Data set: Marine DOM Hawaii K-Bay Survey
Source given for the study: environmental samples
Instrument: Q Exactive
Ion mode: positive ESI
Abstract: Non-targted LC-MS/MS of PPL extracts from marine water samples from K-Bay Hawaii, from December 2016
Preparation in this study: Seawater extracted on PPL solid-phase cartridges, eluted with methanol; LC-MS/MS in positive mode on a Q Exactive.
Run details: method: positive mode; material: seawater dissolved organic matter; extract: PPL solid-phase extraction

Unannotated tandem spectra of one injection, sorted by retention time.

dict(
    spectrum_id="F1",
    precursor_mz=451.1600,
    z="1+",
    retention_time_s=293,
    MZ=np.array([119.0855, 157.1013, 285.1115, 371.1497, 374.1652, 387.1419, 389.1603, 399.1433, 417.1551, 433.1479, 434.1951, 435.1654, 447.3490, 451.1564]),
    RelativeIntensity=np.array([1581, 1516, 1636, 1595, 1537, 1671, 2306, 2147, 2446, 1768, 2522, 1716, 2094, 10000])
)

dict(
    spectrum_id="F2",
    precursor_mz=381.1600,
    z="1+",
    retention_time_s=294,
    MZ=np.array([229.1227, 257.1170, 271.1330, 301.1427, 317.1382, 319.1534, 329.1376, 345.1333, 347.1121, 347.1495, 363.1437, 364.1376, 365.1172, 365.1638]),
    RelativeIntensity=np.array([5829, 5636, 5715, 8714, 10000, 5299, 7872, 6145, 5651, 9708, 9762, 7308, 5502, 7397])
)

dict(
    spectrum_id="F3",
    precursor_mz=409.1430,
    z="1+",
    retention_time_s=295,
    MZ=np.array([199.1114, 283.1322, 285.1118, 301.1428, 329.1373, 345.1339, 347.1490, 357.1316, 363.1432, 375.1440, 391.1356, 392.1809, 393.1545, 409.1419]),
    RelativeIntensity=np.array([2012, 2542, 2117, 2357, 3147, 3115, 3162, 2668, 2227, 5000, 3892, 2585, 3958, 10000])
)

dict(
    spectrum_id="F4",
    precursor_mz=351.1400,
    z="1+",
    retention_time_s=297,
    MZ=np.array([157.1016, 199.1113, 245.1161, 259.1323, 271.1329, 287.1279, 289.1431, 305.1388, 317.1396, 333.1337, 334.1324, 334.1655, 335.1502, 351.1430]),
    RelativeIntensity=np.array([1786, 1841, 1722, 2156, 1698, 2418, 1774, 2651, 1819, 3381, 1953, 1967, 2327, 10000])
)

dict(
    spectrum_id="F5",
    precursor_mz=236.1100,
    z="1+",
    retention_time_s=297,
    MZ=np.array([101.0598, 102.0630, 159.0654, 160.0685, 177.0549, 177.0908, 191.1064, 204.1020, 213.9221]),
    RelativeIntensity=np.array([981, 912, 10000, 1031, 487, 450, 471, 815, 486])
)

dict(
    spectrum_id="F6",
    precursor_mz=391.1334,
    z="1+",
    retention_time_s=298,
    MZ=np.array([109.0648, 149.0234, 150.0265, 167.0341, 327.1586, 345.1337, 373.1279, 373.1660, 374.1640, 391.1366]),
    RelativeIntensity=np.array([444, 10000, 671, 1107, 477, 508, 600, 547, 627, 4465])
)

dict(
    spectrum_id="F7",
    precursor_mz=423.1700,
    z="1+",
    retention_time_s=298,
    MZ=np.array([89.0598, 133.0857, 253.1217, 297.1482, 313.1424, 343.1548, 359.1491, 389.1216, 389.1648, 405.1546, 406.1546, 407.1311, 407.1707, 423.1643]),
    RelativeIntensity=np.array([4260, 2959, 3228, 2451, 2454, 3003, 2993, 2573, 4685, 3931, 2759, 2600, 2705, 10000])
)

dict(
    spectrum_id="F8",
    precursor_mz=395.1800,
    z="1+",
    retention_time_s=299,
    MZ=np.array([199.1116, 243.1377, 271.1323, 287.1278, 315.1221, 315.1588, 331.1545, 333.1326, 361.1280, 361.1665, 377.1634, 378.1573, 379.1339, 379.1835]),
    RelativeIntensity=np.array([5434, 5384, 6677, 5174, 5101, 6545, 5416, 8391, 10000, 5722, 5946, 7381, 9218, 5864])
)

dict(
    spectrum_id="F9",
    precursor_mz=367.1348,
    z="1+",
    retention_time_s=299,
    MZ=np.array([201.0910, 215.1071, 243.1381, 257.1173, 287.1271, 303.1219, 305.1371, 321.1320, 333.1332, 349.1272, 349.1660, 350.1644, 351.1447, 367.1378]),
    RelativeIntensity=np.array([2886, 2612, 3000, 2971, 3582, 2842, 2773, 3423, 4626, 4048, 2803, 3528, 5166, 10000])
)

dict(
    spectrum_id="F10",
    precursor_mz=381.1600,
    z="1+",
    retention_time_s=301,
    MZ=np.array([215.1073, 229.1222, 257.1164, 271.1325, 273.1142, 299.1273, 301.1424, 317.1379, 319.1544, 345.1327, 347.1494, 363.1454, 364.1413, 365.1620]),
    RelativeIntensity=np.array([5734, 5946, 6071, 5920, 5759, 6594, 8875, 7812, 7610, 7232, 10000, 8989, 7626, 8481])
)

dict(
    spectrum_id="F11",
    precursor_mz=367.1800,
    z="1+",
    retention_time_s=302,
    MZ=np.array([215.1072, 229.1233, 245.1180, 257.1176, 287.1275, 303.1227, 305.1380, 315.1526, 333.1326, 349.1281, 350.1646, 351.1438, 351.1820, 367.1745]),
    RelativeIntensity=np.array([3838, 3533, 3035, 3782, 3691, 4705, 4480, 2930, 5991, 4570, 4238, 6274, 2898, 10000])
)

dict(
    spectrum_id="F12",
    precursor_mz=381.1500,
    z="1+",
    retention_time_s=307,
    MZ=np.array([229.1221, 257.1177, 271.1325, 299.1266, 301.1427, 317.1380, 319.1535, 329.1373, 345.1335, 347.1494, 363.1437, 364.1404, 365.1596, 381.1516]),
    RelativeIntensity=np.array([2637, 2837, 3499, 2656, 4736, 4758, 3164, 2778, 3252, 5415, 5063, 2642, 5029, 10000])
)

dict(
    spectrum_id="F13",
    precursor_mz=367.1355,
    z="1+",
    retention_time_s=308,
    MZ=np.array([243.1381, 259.1327, 285.1479, 287.1277, 303.1226, 305.1376, 318.0981, 321.1330, 333.1330, 336.1074, 349.1254, 349.1667, 351.1441, 367.1370]),
    RelativeIntensity=np.array([4454, 3846, 4321, 6171, 4116, 5846, 4877, 3744, 6437, 7911, 4348, 4348, 7816, 10000])
)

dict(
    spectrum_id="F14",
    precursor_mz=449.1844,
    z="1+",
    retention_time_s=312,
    MZ=np.array([95.0493, 107.0854, 109.0650, 119.0859, 157.1020, 215.1075, 227.1061, 279.1374, 367.1539, 385.1672, 415.1337, 432.1665, 447.3452, 449.1864]),
    RelativeIntensity=np.array([1951, 1871, 1172, 1212, 1919, 1151, 1155, 1865, 2493, 1216, 1171, 2593, 2061, 10000])
)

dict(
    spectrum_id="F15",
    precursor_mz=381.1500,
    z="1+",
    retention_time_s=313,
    MZ=np.array([173.0962, 215.1069, 243.1378, 271.1324, 299.1270, 301.1429, 317.1381, 318.1379, 319.1535, 345.1333, 347.1494, 363.1421, 365.1620, 381.1522]),
    RelativeIntensity=np.array([2534, 2610, 2866, 2764, 3679, 5034, 4832, 2595, 3401, 3127, 5713, 3901, 4695, 10000])
)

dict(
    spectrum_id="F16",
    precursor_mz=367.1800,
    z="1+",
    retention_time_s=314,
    MZ=np.array([145.1013, 241.1231, 243.1383, 257.1159, 271.1329, 287.1277, 303.1227, 305.1375, 321.1330, 331.1533, 333.1329, 349.1651, 350.1656, 351.1440]),
    RelativeIntensity=np.array([4701, 4692, 4586, 5678, 4562, 6619, 5490, 6113, 5136, 4899, 10000, 4586, 4437, 9668])
)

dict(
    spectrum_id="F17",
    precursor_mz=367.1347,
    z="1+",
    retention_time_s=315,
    MZ=np.array([215.1070, 243.1384, 257.1165, 259.1335, 285.1480, 287.1277, 303.1229, 303.1586, 305.1381, 331.1550, 333.1325, 349.1277, 351.1450, 367.1361]),
    RelativeIntensity=np.array([3684, 4082, 3802, 4309, 4062, 4375, 3941, 4302, 4861, 3931, 7774, 4209, 6204, 10000])
)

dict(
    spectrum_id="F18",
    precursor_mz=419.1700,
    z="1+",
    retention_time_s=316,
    MZ=np.array([107.0853, 109.0650, 215.1068, 229.1222, 253.1224, 267.1373, 313.1428, 355.1545, 356.1488, 374.1643, 401.1169, 401.1598, 402.1575, 419.1743]),
    RelativeIntensity=np.array([544, 1120, 753, 952, 547, 909, 940, 1141, 667, 989, 769, 1458, 1367, 10000])
)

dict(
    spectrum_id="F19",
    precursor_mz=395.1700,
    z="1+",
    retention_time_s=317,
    MZ=np.array([173.0964, 229.1224, 313.1421, 315.1586, 331.1541, 333.1325, 359.1494, 361.1277, 361.1649, 377.1607, 378.1548, 379.1339, 379.1810, 395.1745]),
    RelativeIntensity=np.array([4241, 4114, 4128, 5024, 6714, 4800, 4551, 6777, 6348, 5303, 4629, 6362, 5327, 10000])
)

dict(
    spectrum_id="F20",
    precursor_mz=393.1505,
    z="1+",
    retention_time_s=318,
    MZ=np.array([171.1166, 215.1065, 225.1278, 241.1234, 283.1322, 301.1426, 311.1264, 313.1429, 329.1380, 331.1530, 359.1496, 375.1439, 377.1588, 393.1521]),
    RelativeIntensity=np.array([1604, 1544, 1534, 2050, 1565, 1462, 1625, 1937, 2251, 1519, 2783, 3035, 2334, 10000])
)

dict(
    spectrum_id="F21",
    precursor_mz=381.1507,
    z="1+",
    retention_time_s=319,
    MZ=np.array([171.1172, 215.1071, 229.1221, 257.1169, 301.1428, 317.1385, 319.1538, 329.1377, 345.1332, 347.1492, 363.1432, 364.1389, 365.1606, 381.1512]),
    RelativeIntensity=np.array([3647, 3423, 3879, 4502, 4207, 5688, 6030, 4487, 4119, 7900, 4180, 3479, 6841, 10000])
)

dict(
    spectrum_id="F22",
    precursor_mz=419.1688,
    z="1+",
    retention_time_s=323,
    MZ=np.array([95.0493, 107.0858, 109.0650, 131.0858, 173.0965, 195.1168, 313.1447, 327.1581, 355.1548, 357.1703, 373.1658, 401.1612, 402.1559, 419.1743]),
    RelativeIntensity=np.array([1025, 519, 1002, 493, 937, 514, 511, 501, 1338, 547, 968, 1439, 536, 10000])
)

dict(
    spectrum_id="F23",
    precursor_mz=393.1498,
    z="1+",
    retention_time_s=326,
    MZ=np.array([241.1224, 285.1488, 287.1260, 329.1383, 331.1531, 347.1808, 348.1845, 357.1702, 359.1494, 375.1429, 376.1349, 376.1835, 377.1606, 393.1516]),
    RelativeIntensity=np.array([1699, 1401, 1324, 1951, 2020, 2756, 1448, 1277, 2084, 2123, 1560, 1619, 2079, 10000])
)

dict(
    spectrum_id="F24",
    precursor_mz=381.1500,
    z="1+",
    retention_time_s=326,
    MZ=np.array([161.0961, 171.1164, 229.1228, 257.1537, 301.1428, 317.1378, 319.1537, 329.1377, 335.1494, 347.1492, 363.1427, 364.1815, 365.1597, 381.1505]),
    RelativeIntensity=np.array([3120, 3408, 3252, 3540, 6289, 4731, 4839, 4561, 3264, 7866, 3804, 3662, 7588, 10000])
)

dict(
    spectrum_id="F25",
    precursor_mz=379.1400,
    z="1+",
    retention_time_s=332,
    MZ=np.array([157.1014, 171.1170, 213.1275, 233.0785, 255.1385, 315.1215, 315.1585, 317.1375, 343.1545, 361.1273, 361.1659, 362.1627, 363.1443, 379.1364]),
    RelativeIntensity=np.array([946, 994, 878, 2255, 1284, 940, 1565, 1224, 1505, 979, 1676, 1093, 1655, 10000])
)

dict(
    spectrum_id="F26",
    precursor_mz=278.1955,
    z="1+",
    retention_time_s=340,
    MZ=np.array([105.0699, 145.1015, 151.0757, 159.0803, 159.1169, 173.0963, 187.1117, 201.1278, 213.9233, 215.1065, 219.1014, 233.1180, 261.1101, 261.1483]),
    RelativeIntensity=np.array([6611, 7446, 7334, 6694, 7915, 7646, 8198, 5996, 10000, 6196, 6924, 6841, 9058, 8174])
)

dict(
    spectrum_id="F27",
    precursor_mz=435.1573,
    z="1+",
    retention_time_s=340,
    MZ=np.array([157.1013, 159.0807, 173.0959, 311.1258, 311.1630, 343.1542, 353.1753, 355.1546, 371.1855, 401.1604, 403.1357, 417.1532, 419.1719, 435.1579]),
    RelativeIntensity=np.array([745, 1187, 1030, 1099, 688, 718, 692, 1262, 1379, 2117, 1118, 1471, 1735, 10000])
)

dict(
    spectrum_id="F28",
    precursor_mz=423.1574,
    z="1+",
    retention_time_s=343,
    MZ=np.array([145.1011, 255.1380, 271.1335, 297.1477, 313.1428, 315.1591, 343.1539, 359.1488, 361.1648, 371.1498, 389.1585, 406.2210, 407.1719, 423.1577]),
    RelativeIntensity=np.array([1344, 1521, 1371, 1555, 1511, 1511, 1672, 1614, 2878, 2073, 3506, 2445, 3250, 10000])
)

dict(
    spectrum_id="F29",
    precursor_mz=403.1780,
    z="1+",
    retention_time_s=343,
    MZ=np.array([109.0648, 123.0803, 135.0805, 145.1014, 151.0759, 173.0955, 187.1116, 203.1063, 323.1483, 327.1458, 363.1421, 385.1653, 386.1641, 403.1761]),
    RelativeIntensity=np.array([522, 1093, 740, 527, 580, 561, 479, 582, 493, 496, 1143, 575, 1287, 10000])
)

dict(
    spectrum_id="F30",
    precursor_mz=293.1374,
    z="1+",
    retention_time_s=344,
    MZ=np.array([83.0493, 101.0598, 115.0754, 119.0855, 159.1167, 187.1119, 215.1069, 229.1216, 247.1332, 248.1295, 257.1173, 275.1279, 276.1252, 293.1361]),
    RelativeIntensity=np.array([2030, 4353, 1804, 1471, 1219, 1353, 1655, 1349, 1895, 1937, 1191, 2174, 1670, 10000])
)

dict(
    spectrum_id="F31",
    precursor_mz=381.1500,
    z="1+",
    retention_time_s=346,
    MZ=np.array([157.1010, 171.1167, 229.1218, 255.1396, 287.1281, 301.1430, 317.1387, 319.1544, 329.1386, 345.1333, 347.1494, 363.1423, 365.1593, 381.1480]),
    RelativeIntensity=np.array([4039, 3963, 4574, 4019, 3866, 7689, 5338, 6047, 4113, 4428, 10000, 6447, 8472, 9596])
)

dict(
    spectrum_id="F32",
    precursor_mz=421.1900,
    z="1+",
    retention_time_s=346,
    MZ=np.array([173.0964, 267.1374, 283.1320, 311.1641, 341.1386, 357.1698, 358.1719, 359.1490, 387.1428, 387.1832, 403.1815, 404.1766, 405.1516, 421.1925]),
    RelativeIntensity=np.array([1780, 1747, 1755, 1652, 1620, 1814, 1783, 2666, 2218, 1753, 2649, 1929, 2700, 10000])
)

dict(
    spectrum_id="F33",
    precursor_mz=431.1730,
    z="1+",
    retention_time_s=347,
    MZ=np.array([83.0493, 107.0857, 121.1008, 133.1010, 135.0802, 173.0963, 177.0912, 201.0906, 333.1344, 339.1610, 351.1416, 391.1333, 413.1544, 431.1682]),
    RelativeIntensity=np.array([629, 554, 480, 522, 457, 546, 594, 487, 490, 488, 652, 955, 845, 10000])
)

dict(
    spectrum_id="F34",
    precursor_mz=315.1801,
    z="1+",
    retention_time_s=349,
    MZ=np.array([85.0285, 87.0442, 95.0858, 97.0646, 107.0858, 109.0649, 133.1011, 161.0964, 177.0905, 263.1277, 269.1534, 281.1370, 299.1479, 315.1781]),
    RelativeIntensity=np.array([312, 305, 286, 182, 290, 179, 154, 278, 157, 276, 327, 324, 157, 10000])
)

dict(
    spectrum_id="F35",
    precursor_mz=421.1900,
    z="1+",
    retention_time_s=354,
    MZ=np.array([109.0647, 269.1526, 297.1476, 329.1388, 341.1388, 341.1758, 357.1699, 359.1477, 385.1646, 387.1436, 387.1821, 403.1797, 405.1516, 421.1907]),
    RelativeIntensity=np.array([1317, 1572, 1674, 1339, 1586, 1628, 1775, 1426, 2175, 1953, 1373, 2440, 1501, 10000])
)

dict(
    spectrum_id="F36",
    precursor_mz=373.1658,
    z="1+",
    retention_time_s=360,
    MZ=np.array([109.0649, 123.0807, 130.0862, 133.1009, 173.0966, 293.1370, 311.1504, 321.1677, 327.1587, 333.1325, 339.1441, 355.1554, 356.1472, 373.1649]),
    RelativeIntensity=np.array([641, 535, 1191, 568, 589, 1080, 611, 600, 1048, 1338, 1443, 985, 875, 10000])
)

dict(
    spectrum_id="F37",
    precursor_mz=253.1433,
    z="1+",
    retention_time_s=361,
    MZ=np.array([93.0701, 95.0856, 107.0856, 119.0857, 123.0805, 133.1012, 147.1169, 189.1274, 193.1222, 195.1019, 207.1380, 217.1229, 235.1331, 253.1403]),
    RelativeIntensity=np.array([2372, 2480, 4075, 2610, 3938, 2700, 3198, 2700, 3413, 2449, 6084, 3484, 5435, 10000])
)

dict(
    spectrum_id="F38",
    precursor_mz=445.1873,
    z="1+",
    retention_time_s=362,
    MZ=np.array([83.0495, 97.0648, 109.0646, 119.0851, 123.0806, 135.0805, 149.0961, 163.0750, 173.1324, 191.1068, 203.1073, 423.0207, 427.1731, 445.1884]),
    RelativeIntensity=np.array([674, 665, 1356, 760, 1428, 769, 687, 718, 667, 927, 869, 670, 691, 10000])
)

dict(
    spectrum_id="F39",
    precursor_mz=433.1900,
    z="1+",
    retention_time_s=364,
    MZ=np.array([93.0701, 95.0493, 95.0857, 121.0647, 135.0804, 137.0590, 145.1012, 271.1883, 309.1472, 337.1440, 370.1702, 415.1769, 417.1520, 433.1851]),
    RelativeIntensity=np.array([844, 754, 1544, 712, 705, 718, 807, 901, 868, 703, 849, 1849, 698, 10000])
)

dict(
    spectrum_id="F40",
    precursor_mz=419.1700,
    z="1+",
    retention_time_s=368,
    MZ=np.array([93.0700, 109.0651, 119.0860, 123.0806, 159.1171, 161.0969, 171.1167, 183.1176, 216.1752, 355.1539, 401.1600, 402.1989, 403.1790, 419.1663]),
    RelativeIntensity=np.array([521, 550, 1036, 609, 544, 530, 531, 609, 1302, 590, 1274, 876, 528, 10000])
)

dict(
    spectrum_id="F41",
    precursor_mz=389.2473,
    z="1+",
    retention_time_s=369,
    MZ=np.array([93.0695, 105.0697, 171.1174, 215.1071, 251.1428, 255.1371, 283.1329, 297.1484, 325.1790, 349.1262, 349.1645, 371.1483, 371.1864, 389.2509]),
    RelativeIntensity=np.array([65, 70, 67, 62, 63, 77, 67, 68, 74, 76, 62, 169, 144, 10000])
)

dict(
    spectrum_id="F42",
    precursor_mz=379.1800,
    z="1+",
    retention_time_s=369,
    MZ=np.array([87.0441, 107.0855, 155.0702, 241.1225, 315.1589, 317.1386, 317.1751, 343.1549, 345.1327, 345.1709, 361.1648, 362.1651, 363.1432, 363.1838]),
    RelativeIntensity=np.array([7435, 5736, 5882, 7396, 7233, 6224, 6481, 8490, 6637, 9382, 10000, 5547, 6497, 8223])
)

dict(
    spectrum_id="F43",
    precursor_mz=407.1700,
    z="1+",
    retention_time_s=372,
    MZ=np.array([157.1012, 159.1170, 225.1280, 255.1379, 299.1632, 327.1582, 343.1532, 345.1686, 355.1534, 373.1274, 373.1669, 389.1559, 391.1790, 407.1662]),
    RelativeIntensity=np.array([1362, 1802, 1570, 1405, 1447, 2374, 1549, 2074, 1418, 1530, 2256, 2264, 2439, 10000])
)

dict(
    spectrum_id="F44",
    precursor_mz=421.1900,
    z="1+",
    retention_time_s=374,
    MZ=np.array([95.0856, 119.0856, 129.0544, 225.1265, 297.1474, 311.1626, 343.1541, 357.1703, 376.1775, 387.1417, 387.1816, 403.1753, 405.1532, 421.1916]),
    RelativeIntensity=np.array([1189, 2059, 2018, 1875, 2332, 1149, 1993, 2893, 1137, 2074, 2295, 3020, 2363, 10000])
)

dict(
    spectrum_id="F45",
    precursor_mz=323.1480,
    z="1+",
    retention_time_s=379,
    MZ=np.array([101.0597, 115.0756, 157.1012, 159.1171, 171.1169, 217.1227, 231.1372, 245.1175, 259.1336, 277.1427, 305.1378, 305.1729, 307.1530, 323.1464]),
    RelativeIntensity=np.array([4516, 5446, 2374, 2506, 2471, 2957, 2688, 2394, 3768, 2700, 3647, 2947, 2952, 10000])
)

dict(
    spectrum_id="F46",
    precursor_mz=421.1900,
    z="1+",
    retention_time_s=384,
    MZ=np.array([95.0492, 121.0646, 237.1279, 329.1763, 339.1604, 341.1732, 359.1477, 369.1719, 385.1649, 387.1413, 387.1815, 403.1757, 405.1936, 421.1880]),
    RelativeIntensity=np.array([1868, 1757, 1720, 1766, 1858, 1920, 2542, 1871, 2257, 1765, 2605, 2109, 2014, 10000])
)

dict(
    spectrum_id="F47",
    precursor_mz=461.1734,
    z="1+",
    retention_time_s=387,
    MZ=np.array([81.0701, 105.0699, 107.0853, 109.0648, 111.0439, 137.0596, 187.1116, 225.1284, 229.1226, 237.0917, 269.1175, 427.1721, 447.3444, 461.1750]),
    RelativeIntensity=np.array([766, 739, 842, 688, 889, 1021, 828, 911, 715, 692, 737, 1041, 748, 10000])
)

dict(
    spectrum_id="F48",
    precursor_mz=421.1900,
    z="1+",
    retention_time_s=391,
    MZ=np.array([93.0699, 109.0648, 215.1061, 255.1388, 339.1589, 341.1747, 345.1352, 359.1847, 375.1812, 387.1816, 388.8653, 403.1771, 405.1940, 421.1892]),
    RelativeIntensity=np.array([1341, 2193, 1315, 1427, 2402, 2264, 1334, 2945, 2559, 3029, 1404, 3840, 1432, 10000])
)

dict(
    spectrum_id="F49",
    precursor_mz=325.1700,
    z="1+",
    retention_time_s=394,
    MZ=np.array([107.0856, 133.1010, 173.1323, 191.1070, 203.1070, 219.1380, 233.1176, 245.1534, 289.1423, 291.1222, 291.1591, 307.1534, 309.1323, 309.1683]),
    RelativeIntensity=np.array([9668, 9130, 7789, 8753, 8444, 8798, 9561, 8821, 7668, 10000, 9937, 8798, 9274, 8655])
)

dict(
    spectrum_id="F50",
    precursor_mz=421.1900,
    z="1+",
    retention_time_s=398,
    MZ=np.array([81.0702, 135.0803, 163.0871, 297.1480, 311.1638, 315.1581, 341.1770, 357.1704, 359.1469, 385.1629, 387.1427, 403.1733, 405.1934, 421.1857]),
    RelativeIntensity=np.array([970, 895, 1873, 1636, 1532, 899, 1740, 2025, 958, 1649, 1687, 2520, 1575, 10000])
)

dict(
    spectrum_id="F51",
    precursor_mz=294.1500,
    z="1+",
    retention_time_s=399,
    MZ=np.array([129.0184, 133.0497, 157.0497, 158.0531, 203.0912, 277.1424]),
    RelativeIntensity=np.array([530, 1017, 10000, 841, 1724, 422])
)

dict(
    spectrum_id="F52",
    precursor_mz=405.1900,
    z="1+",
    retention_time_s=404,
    MZ=np.array([83.0490, 93.0699, 123.0808, 133.1010, 145.1009, 183.1164, 185.1325, 323.1649, 341.1754, 343.1898, 361.1630, 371.1860, 387.1801, 405.1948]),
    RelativeIntensity=np.array([813, 1351, 837, 811, 1643, 811, 830, 909, 1693, 878, 836, 1475, 2135, 10000])
)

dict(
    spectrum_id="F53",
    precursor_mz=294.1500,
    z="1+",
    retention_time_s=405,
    MZ=np.array([129.0183, 133.0497, 157.0498, 158.0531, 203.0913]),
    RelativeIntensity=np.array([551, 881, 10000, 1076, 1638])
)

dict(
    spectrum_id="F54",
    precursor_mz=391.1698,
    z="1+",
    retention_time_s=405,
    MZ=np.array([149.0235, 150.0267, 167.0341, 391.1715]),
    RelativeIntensity=np.array([10000, 912, 885, 2844])
)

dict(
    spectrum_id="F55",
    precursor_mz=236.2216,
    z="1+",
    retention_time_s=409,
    MZ=np.array([125.0361, 137.0962, 139.0518, 159.1169, 177.0911, 177.1271, 179.1066, 195.1147, 196.1180, 219.1374]),
    RelativeIntensity=np.array([530, 486, 465, 638, 673, 524, 1030, 10000, 1389, 613])
)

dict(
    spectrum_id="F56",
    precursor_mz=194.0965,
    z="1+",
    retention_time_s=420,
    MZ=np.array([135.0441, 163.0391, 194.0966]),
    RelativeIntensity=np.array([2998, 9248, 10000])
)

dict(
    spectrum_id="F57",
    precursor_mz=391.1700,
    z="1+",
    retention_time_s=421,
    MZ=np.array([149.0235, 150.0269, 167.0339, 329.1743, 391.1722]),
    RelativeIntensity=np.array([10000, 962, 1022, 416, 2274])
)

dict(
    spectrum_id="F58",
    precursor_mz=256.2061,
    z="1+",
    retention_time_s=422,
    MZ=np.array([81.0701, 84.9598, 95.0857, 97.0285, 107.0857, 109.1011, 119.0857, 127.0751, 147.1166, 163.1482, 181.1050, 232.9281, 250.9389, 256.2059]),
    RelativeIntensity=np.array([90, 107, 109, 93, 107, 83, 86, 151, 108, 110, 121, 126, 85, 10000])
)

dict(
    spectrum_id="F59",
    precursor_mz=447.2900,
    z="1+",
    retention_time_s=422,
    MZ=np.array([81.0702, 93.0700, 95.0493, 109.1012, 119.0855, 123.0809, 137.0969, 151.0757, 163.0755, 295.1687, 383.1858, 411.1802, 429.1887, 447.2942]),
    RelativeIntensity=np.array([158, 148, 160, 166, 215, 147, 152, 166, 155, 143, 163, 182, 168, 10000])
)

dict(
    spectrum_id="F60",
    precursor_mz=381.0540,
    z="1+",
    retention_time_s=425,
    MZ=np.array([85.0650, 107.0856, 109.0650, 149.0962, 167.1068, 221.1151, 222.1187, 253.1410, 254.1445, 381.0556]),
    RelativeIntensity=np.array([2764, 614, 682, 590, 1331, 2664, 429, 10000, 1812, 416])
)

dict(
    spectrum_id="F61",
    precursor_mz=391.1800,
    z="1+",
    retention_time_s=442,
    MZ=np.array([149.0234, 150.0269, 167.0340, 369.0883, 375.1807]),
    RelativeIntensity=np.array([10000, 1008, 919, 420, 410])
)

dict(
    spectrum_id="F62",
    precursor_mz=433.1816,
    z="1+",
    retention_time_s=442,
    MZ=np.array([93.0695, 95.0859, 107.0855, 121.0652, 121.1016, 137.0596, 155.0703, 159.0801, 171.1171, 187.1120, 211.1111, 239.1050, 387.1775, 433.1823]),
    RelativeIntensity=np.array([973, 1115, 1271, 1023, 1162, 948, 959, 1209, 1115, 1189, 963, 980, 1197, 10000])
)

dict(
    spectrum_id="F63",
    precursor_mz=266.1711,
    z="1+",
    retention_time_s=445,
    MZ=np.array([87.0442, 95.0856, 107.0857, 109.1011, 121.1010, 147.1170, 189.1274, 217.1226, 221.1535, 226.1808, 235.1335, 249.1491, 249.1850, 266.1698]),
    RelativeIntensity=np.array([63, 68, 68, 58, 53, 58, 63, 55, 59, 53, 57, 128, 80, 10000])
)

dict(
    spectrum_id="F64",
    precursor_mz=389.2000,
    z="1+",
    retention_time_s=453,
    MZ=np.array([105.0703, 107.0857, 109.1013, 119.0856, 175.1122, 185.0955, 195.1180, 209.1327, 227.1088, 269.1537, 283.1684, 325.1791, 371.1847, 389.1998]),
    RelativeIntensity=np.array([1151, 1252, 1772, 1014, 722, 661, 668, 687, 734, 870, 714, 1017, 1109, 10000])
)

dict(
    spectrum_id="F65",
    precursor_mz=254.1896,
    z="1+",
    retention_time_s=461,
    MZ=np.array([214.1203, 254.1903]),
    RelativeIntensity=np.array([5532, 10000])
)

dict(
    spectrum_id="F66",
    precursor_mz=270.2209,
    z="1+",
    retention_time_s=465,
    MZ=np.array([270.0361, 270.2214]),
    RelativeIntensity=np.array([104, 10000])
)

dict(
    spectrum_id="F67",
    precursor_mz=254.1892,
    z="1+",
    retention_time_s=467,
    MZ=np.array([214.1203, 254.1902]),
    RelativeIntensity=np.array([10000, 8618])
)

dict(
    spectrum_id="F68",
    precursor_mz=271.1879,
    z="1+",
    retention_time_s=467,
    MZ=np.array([271.1892, 271.2257]),
    RelativeIntensity=np.array([10000, 3826])
)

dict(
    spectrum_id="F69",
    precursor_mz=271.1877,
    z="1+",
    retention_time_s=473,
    MZ=np.array([271.1880, 271.2237]),
    RelativeIntensity=np.array([10000, 1427])
)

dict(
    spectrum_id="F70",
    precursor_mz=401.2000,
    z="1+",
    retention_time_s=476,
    MZ=np.array([81.0703, 93.0700, 95.0853, 105.0697, 109.0647, 119.0856, 131.0859, 133.1010, 157.1014, 159.1173, 175.0748, 207.1172, 215.1069, 361.1636]),
    RelativeIntensity=np.array([10000, 7330, 7977, 7015, 8681, 7902, 7870, 8126, 8067, 7928, 6786, 8195, 7736, 9274])
)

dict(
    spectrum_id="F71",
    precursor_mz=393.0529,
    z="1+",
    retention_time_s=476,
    MZ=np.array([85.0649, 107.0856, 109.0648, 149.0961, 167.1068, 265.1408, 266.1442, 393.0536]),
    RelativeIntensity=np.array([2028, 419, 487, 403, 707, 10000, 2130, 2979])
)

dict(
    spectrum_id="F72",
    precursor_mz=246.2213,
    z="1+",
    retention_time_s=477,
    MZ=np.array([124.0870, 229.0753, 229.1226, 246.2215]),
    RelativeIntensity=np.array([4104, 301, 177, 10000])
)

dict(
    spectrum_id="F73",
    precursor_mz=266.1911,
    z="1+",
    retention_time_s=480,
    MZ=np.array([97.1012, 101.0961, 115.1118, 116.1151, 117.0910, 173.1537, 174.1571, 249.2060, 250.2092, 266.1901]),
    RelativeIntensity=np.array([428, 269, 6309, 631, 2472, 5693, 775, 2817, 608, 10000])
)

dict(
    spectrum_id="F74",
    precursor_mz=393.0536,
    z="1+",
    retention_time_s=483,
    MZ=np.array([85.0650, 107.0856, 109.0649, 149.0963, 167.1067, 265.1408, 266.1440, 393.0535]),
    RelativeIntensity=np.array([2310, 474, 603, 475, 884, 10000, 1968, 3547])
)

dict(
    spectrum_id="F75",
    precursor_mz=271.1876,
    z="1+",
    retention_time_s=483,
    MZ=np.array([271.1879, 271.2238]),
    RelativeIntensity=np.array([10000, 1362])
)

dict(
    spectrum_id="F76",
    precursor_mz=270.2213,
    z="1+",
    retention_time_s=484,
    MZ=np.array([177.0906, 270.2213]),
    RelativeIntensity=np.array([53, 10000])
)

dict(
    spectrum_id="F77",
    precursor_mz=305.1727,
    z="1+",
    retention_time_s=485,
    MZ=np.array([99.0439, 107.0852, 119.0849, 133.1004, 157.1010, 161.0958, 187.1116, 199.1125, 245.1519, 287.1628, 288.1656, 288.2324, 288.2665, 305.1707]),
    RelativeIntensity=np.array([346, 418, 408, 352, 371, 391, 340, 327, 383, 837, 357, 366, 827, 10000])
)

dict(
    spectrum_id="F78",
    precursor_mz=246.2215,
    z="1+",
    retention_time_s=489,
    MZ=np.array([124.0870, 172.9557, 206.1906, 246.2216]),
    RelativeIntensity=np.array([3879, 1234, 370, 10000])
)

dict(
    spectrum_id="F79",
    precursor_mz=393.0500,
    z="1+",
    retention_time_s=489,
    MZ=np.array([85.0650, 107.0857, 109.0648, 123.0804, 149.0962, 167.1067, 265.1408, 266.1448, 359.1862, 393.0539]),
    RelativeIntensity=np.array([2290, 754, 857, 466, 787, 785, 10000, 2078, 553, 3962])
)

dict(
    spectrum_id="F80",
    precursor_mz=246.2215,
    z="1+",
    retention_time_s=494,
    MZ=np.array([124.0870, 206.1904, 229.1225, 246.2215]),
    RelativeIntensity=np.array([3523, 1891, 159, 10000])
)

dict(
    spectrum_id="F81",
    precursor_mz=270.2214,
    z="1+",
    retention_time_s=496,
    MZ=np.array([155.0701, 177.0911, 195.1202, 211.0954, 248.1235, 270.2213]),
    RelativeIntensity=np.array([133, 54, 56, 67, 157, 10000])
)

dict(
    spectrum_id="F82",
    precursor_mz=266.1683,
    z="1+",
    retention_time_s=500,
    MZ=np.array([81.0700, 93.0700, 95.0857, 109.1012, 119.0856, 133.1013, 139.0756, 151.0754, 179.0705, 209.1172, 221.1541, 235.1335, 249.1482, 266.1695]),
    RelativeIntensity=np.array([413, 380, 478, 729, 445, 413, 364, 533, 388, 574, 677, 559, 368, 10000])
)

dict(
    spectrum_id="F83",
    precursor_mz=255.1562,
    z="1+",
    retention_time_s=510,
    MZ=np.array([195.1379, 255.1567]),
    RelativeIntensity=np.array([291, 10000])
)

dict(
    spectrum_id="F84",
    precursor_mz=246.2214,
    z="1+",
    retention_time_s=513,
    MZ=np.array([107.0855, 124.0870, 148.0872, 187.1119, 215.1057, 229.1221, 246.2216]),
    RelativeIntensity=np.array([119, 2957, 151, 126, 126, 141, 10000])
)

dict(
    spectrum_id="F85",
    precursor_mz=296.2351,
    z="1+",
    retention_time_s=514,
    MZ=np.array([171.1384, 172.1416, 173.1442, 232.9283, 250.9392, 255.1566, 256.1601, 296.2361]),
    RelativeIntensity=np.array([102, 91, 125, 185, 117, 1107, 230, 10000])
)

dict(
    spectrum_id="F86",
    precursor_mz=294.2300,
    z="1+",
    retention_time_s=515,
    MZ=np.array([171.1380, 172.1413]),
    RelativeIntensity=np.array([10000, 1450])
)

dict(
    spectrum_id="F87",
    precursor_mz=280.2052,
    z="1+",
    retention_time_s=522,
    MZ=np.array([235.1692, 263.1639, 280.2055]),
    RelativeIntensity=np.array([408, 2751, 10000])
)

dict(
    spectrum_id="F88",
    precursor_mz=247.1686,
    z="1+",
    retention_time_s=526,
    MZ=np.array([124.0869, 125.0905, 159.1171, 185.1329, 187.1123, 203.1430, 215.1064, 229.1227, 247.1697]),
    RelativeIntensity=np.array([10000, 794, 585, 514, 479, 516, 574, 511, 2125])
)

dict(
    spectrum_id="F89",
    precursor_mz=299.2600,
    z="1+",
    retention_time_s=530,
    MZ=np.array([81.0702, 95.0856, 99.0441, 107.0855, 123.0800, 169.1223, 207.1010, 237.1851, 259.1122, 263.1646, 282.2206, 299.2557]),
    RelativeIntensity=np.array([97, 120, 101, 91, 53, 110, 163, 94, 109, 106, 178, 10000])
)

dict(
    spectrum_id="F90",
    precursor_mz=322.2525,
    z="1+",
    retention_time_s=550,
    MZ=np.array([251.1255, 322.2527]),
    RelativeIntensity=np.array([75, 10000])
)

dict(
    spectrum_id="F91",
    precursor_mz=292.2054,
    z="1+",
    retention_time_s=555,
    MZ=np.array([111.0440, 149.0962, 153.0547, 163.0391, 163.1119, 181.0495, 191.1066, 195.1015, 209.1173, 219.1017, 237.1122, 247.2055, 265.1797, 292.2056]),
    RelativeIntensity=np.array([714, 408, 1547, 417, 514, 2876, 2166, 547, 7441, 1164, 10000, 723, 475, 3970])
)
